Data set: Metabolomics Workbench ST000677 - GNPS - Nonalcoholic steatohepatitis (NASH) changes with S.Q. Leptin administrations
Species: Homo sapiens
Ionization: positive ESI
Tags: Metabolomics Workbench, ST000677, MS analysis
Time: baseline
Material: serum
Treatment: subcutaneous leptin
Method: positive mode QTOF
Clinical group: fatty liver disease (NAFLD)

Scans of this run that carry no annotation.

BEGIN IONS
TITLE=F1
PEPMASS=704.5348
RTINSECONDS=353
86.0978 3
124.9995 7
184.0727 100
185.0752 45
686.5693 17
702.3405 8
END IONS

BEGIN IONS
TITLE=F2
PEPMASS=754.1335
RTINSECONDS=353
124.9950 3
184.0715 100
185.0760 10
478.3154 2
542.4575 3
542.4871 5
543.4941 6
620.4722 8
666.4880 12
667.4635 6
667.4908 5
668.4969 8
703.5552 23
703.5848 18
704.5565 3
704.5850 38
705.5897 7
705.6094 3
722.5792 3
725.5629 30
726.5626 64
727.5623 28
727.6092 4
744.4590 7
744.4821 7
745.4567 7
END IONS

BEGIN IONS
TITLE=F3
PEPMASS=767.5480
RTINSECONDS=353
184.0714 5
562.4758 2
577.5024 4
577.5286 1
578.5179 26
578.5387 11
584.4271 1
584.4686 3
584.5004 1
584.5294 2
626.5223 2
666.4512 1
708.4932 1
719.4658 2
725.5744 7
726.5743 6
737.0643 1
750.5250 6
750.5548 2
756.5335 7
756.5551 5
756.5924 1
767.5571 100
END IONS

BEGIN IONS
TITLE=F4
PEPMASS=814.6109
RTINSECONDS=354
184.0720 12
756.5560 100
814.6091 26
END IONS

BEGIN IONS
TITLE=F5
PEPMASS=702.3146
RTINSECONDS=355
124.9962 4
184.0737 100
185.0763 12
371.0910 15
685.5682 12
END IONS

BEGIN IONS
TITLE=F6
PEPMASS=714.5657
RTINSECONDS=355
184.0731 27
520.5070 3
542.4907 14
573.4884 52
666.4835 34
667.5116 2
703.5804 100
704.5769 7
END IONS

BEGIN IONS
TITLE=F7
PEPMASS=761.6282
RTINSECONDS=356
184.0734 23
703.5784 100
761.6234 24
END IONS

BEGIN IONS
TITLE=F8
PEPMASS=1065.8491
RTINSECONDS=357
184.0739 12
627.5326 2
666.4943 13
703.5753 100
704.5923 7
725.5543 77
726.5737 3
1065.8511 30
END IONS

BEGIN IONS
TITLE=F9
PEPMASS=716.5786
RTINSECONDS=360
184.0729 13
185.0765 3
252.2703 3
264.2669 17
272.2549 2
282.2786 2
429.0828 2
506.4909 6
518.4926 23
520.4966 2
536.5024 29
554.5142 4
575.4921 10
698.5574 65
716.5718 100
END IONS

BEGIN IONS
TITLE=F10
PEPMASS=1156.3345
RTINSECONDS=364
542.4898 1
595.4671 1
621.4908 1
622.4850 1
666.4799 2
666.5062 1
692.5124 3
693.4913 1
693.5121 1
719.4667 1
725.5616 28
726.5595 14
727.5455 1
728.5167 2
745.4653 2
745.5166 1
746.4767 1
751.5756 23
752.5764 12
753.5865 1
766.5316 1
767.5224 1
767.5602 1
778.5353 13
779.5243 1
779.5465 3
802.5460 2
804.5544 33
805.5574 15
806.5623 1
1152.6277 1
1156.3375 100
END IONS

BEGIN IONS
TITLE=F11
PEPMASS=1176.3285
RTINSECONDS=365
583.4717 2
621.4853 3
707.4734 1
745.4788 5
751.5814 2
752.5674 2
766.5406 26
767.5359 3
778.5454 3
779.5266 2
782.5756 2
802.5502 1
803.5311 1
804.5497 61
805.5521 4
828.5514 1
1176.3197 100
END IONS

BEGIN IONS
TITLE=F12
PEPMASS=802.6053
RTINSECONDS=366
184.0731 14
219.1743 5
220.1770 3
619.4704 18
743.4653 22
744.5555 100
END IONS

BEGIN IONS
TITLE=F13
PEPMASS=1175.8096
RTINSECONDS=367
719.4495 18
722.2859 14
725.5366 14
726.5786 5
740.6042 14
751.5792 100
752.5746 14
766.5394 67
767.5425 14
778.5096 9
778.5411 9
782.5790 23
802.5472 5
804.5217 19
804.5667 52
805.5410 50
805.5596 7
807.5651 14
828.5583 53
940.3939 15
940.4415 15
1102.5740 17
1158.5896 72
1158.6410 28
END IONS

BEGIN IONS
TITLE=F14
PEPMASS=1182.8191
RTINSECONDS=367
719.4628 10
728.5202 10
745.4845 9
746.4772 5
751.5736 19
752.5858 25
753.5513 8
753.5875 4
754.5816 11
766.5071 23
778.5131 16
778.5425 35
778.5867 16
779.5375 29
779.5851 4
780.5706 4
804.5544 100
805.5626 70
817.5649 4
828.5177 4
828.5567 7
829.5784 6
1152.7751 4
END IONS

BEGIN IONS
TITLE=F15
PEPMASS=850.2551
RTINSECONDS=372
207.0328 1
221.0851 1
223.0624 2
267.0003 3
281.0504 7
297.0831 3
341.0178 8
355.0700 30
371.1003 24
389.1113 1
415.0376 1
429.0898 11
445.1213 15
463.1319 1
503.1094 5
519.1423 3
577.1302 2
593.1666 1
799.1773 1
815.2169 13
850.2532 100
END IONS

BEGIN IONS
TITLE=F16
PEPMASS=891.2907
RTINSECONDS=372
59.0611 4
86.0977 9
184.0719 8
185.0763 4
198.0845 7
371.1042 2
613.5427 6
614.5648 8
649.4382 2
806.5431 11
806.5874 12
807.5595 19
808.5804 21
808.6195 3
820.5667 19
820.6060 12
828.5372 2
829.5410 4
831.5068 4
831.5338 3
831.5477 2
832.5582 4
832.5813 8
832.6188 7
833.5853 41
872.6276 2
874.5652 6
891.2916 100
END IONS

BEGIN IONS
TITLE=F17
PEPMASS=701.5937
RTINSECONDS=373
184.0728 9
264.2696 20
265.2724 17
491.5049 3
502.4969 3
503.5016 10
505.5250 2
520.5102 10
521.5133 48
539.5253 6
683.5665 100
END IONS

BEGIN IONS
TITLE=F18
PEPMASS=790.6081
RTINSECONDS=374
184.0730 23
649.5171 2
732.5557 100
END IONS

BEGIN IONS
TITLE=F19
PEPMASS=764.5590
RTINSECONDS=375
184.0736 11
579.5339 7
623.5051 100
END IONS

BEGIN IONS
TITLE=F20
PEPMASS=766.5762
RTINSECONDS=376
184.0731 14
581.5442 1
623.5052 3
624.5082 4
625.5110 31
733.5603 1
766.5678 100
END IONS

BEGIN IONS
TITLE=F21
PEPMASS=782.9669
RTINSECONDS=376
86.0973 4
124.9994 10
184.0725 100
184.8566 4
184.9610 4
185.0695 4
185.1677 3
496.3402 6
526.3298 3
780.0771 14
END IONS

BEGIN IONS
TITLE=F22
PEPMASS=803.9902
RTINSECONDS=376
184.0728 58
185.0764 6
599.5074 9
621.4855 91
745.4800 100
758.5742 12
782.5748 53
783.5764 60
784.5771 14
784.6032 2
801.9676 4
END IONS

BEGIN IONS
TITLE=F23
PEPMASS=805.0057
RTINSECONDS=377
146.9815 6
184.0733 8
313.2752 3
489.2420 3
599.5119 8
600.5103 3
621.4865 100
622.4891 25
717.6061 4
745.4775 92
746.4846 35
759.5677 3
782.5643 6
783.5764 3
END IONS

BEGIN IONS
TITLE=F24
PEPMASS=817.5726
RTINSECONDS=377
184.0735 14
758.5723 11
759.5722 100
END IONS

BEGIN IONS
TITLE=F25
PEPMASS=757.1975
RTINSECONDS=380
184.0733 100
185.0762 9
END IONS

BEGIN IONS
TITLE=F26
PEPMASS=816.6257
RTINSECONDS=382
184.0721 13
758.5714 100
816.6214 22
END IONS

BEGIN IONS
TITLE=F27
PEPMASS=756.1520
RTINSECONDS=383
184.0718 100
END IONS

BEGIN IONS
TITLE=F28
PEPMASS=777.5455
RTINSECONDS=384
184.0725 2
419.2494 1
443.2484 1
478.3335 9
490.2822 1
502.3278 14
503.3520 1
521.2961 1
575.5018 6
579.5349 1
605.5530 5
637.4294 3
649.4180 4
664.2577 1
737.4348 1
737.4607 1
747.9940 1
758.5638 3
758.5967 1
759.5529 1
761.4543 2
772.5494 1
777.5405 100
END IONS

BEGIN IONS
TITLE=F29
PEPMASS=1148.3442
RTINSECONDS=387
184.0724 7
721.4794 6
758.5710 71
759.5760 8
780.5522 100
781.5569 7
782.5311 2
784.5776 9
784.6141 3
785.6030 2
1148.3311 37
END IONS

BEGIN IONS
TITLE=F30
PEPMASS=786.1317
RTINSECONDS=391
86.0973 2
124.9996 5
184.0729 100
185.0758 24
186.0772 3
783.0812 4
END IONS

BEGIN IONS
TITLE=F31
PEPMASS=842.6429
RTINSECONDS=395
184.0727 10
784.5883 100
842.6397 22
END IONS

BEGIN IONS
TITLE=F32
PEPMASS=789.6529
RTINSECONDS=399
184.0727 42
185.0772 6
186.0783 7
606.4913 19
729.4734 6
729.4993 4
730.4890 100
731.6066 82
772.5886 28
784.5850 20
END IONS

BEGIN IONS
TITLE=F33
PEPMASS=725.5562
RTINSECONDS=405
203.1795 4
204.1815 3
266.2856 5
267.2877 4
269.2258 3
270.2314 3
279.2666 4
280.2729 3
361.2740 80
362.2778 100
364.2613 58
365.2647 47
439.3062 2
484.2855 7
485.2863 11
583.5060 5
584.5109 63
707.5224 8
723.2331 3
END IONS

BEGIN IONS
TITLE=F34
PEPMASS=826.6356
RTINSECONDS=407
184.0738 12
768.5876 100
826.6306 43
END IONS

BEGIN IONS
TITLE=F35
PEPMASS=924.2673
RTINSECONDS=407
221.0780 1
223.0593 3
267.0201 1
281.0506 4
297.0843 4
341.0211 7
355.0701 21
371.1062 22
415.0426 1
429.0909 20
445.1193 20
503.0980 3
503.1173 1
519.1418 2
593.1595 2
651.1253 1
889.1815 1
889.2149 1
889.2424 7
889.2825 1
924.2714 100
END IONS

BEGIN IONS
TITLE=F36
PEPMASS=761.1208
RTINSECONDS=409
86.0974 4
125.0000 8
184.0733 100
185.0752 7
496.3413 3
758.1620 5
759.1598 2
END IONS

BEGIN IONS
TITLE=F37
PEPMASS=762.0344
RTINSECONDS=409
86.0978 3
125.0003 8
184.0737 100
185.0765 32
759.1646 5
END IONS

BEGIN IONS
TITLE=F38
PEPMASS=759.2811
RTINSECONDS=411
124.9996 2
184.0732 100
185.0759 13
757.1489 3
END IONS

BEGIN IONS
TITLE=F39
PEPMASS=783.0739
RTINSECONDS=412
146.9811 11
184.0731 100
185.0754 4
577.5217 22
578.5264 4
599.4979 64
600.5088 16
723.4946 74
724.4975 26
760.5876 6
761.5877 4
780.0743 4
783.0678 15
END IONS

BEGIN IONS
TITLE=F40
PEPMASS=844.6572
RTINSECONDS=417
184.0732 11
786.6033 100
844.6492 30
END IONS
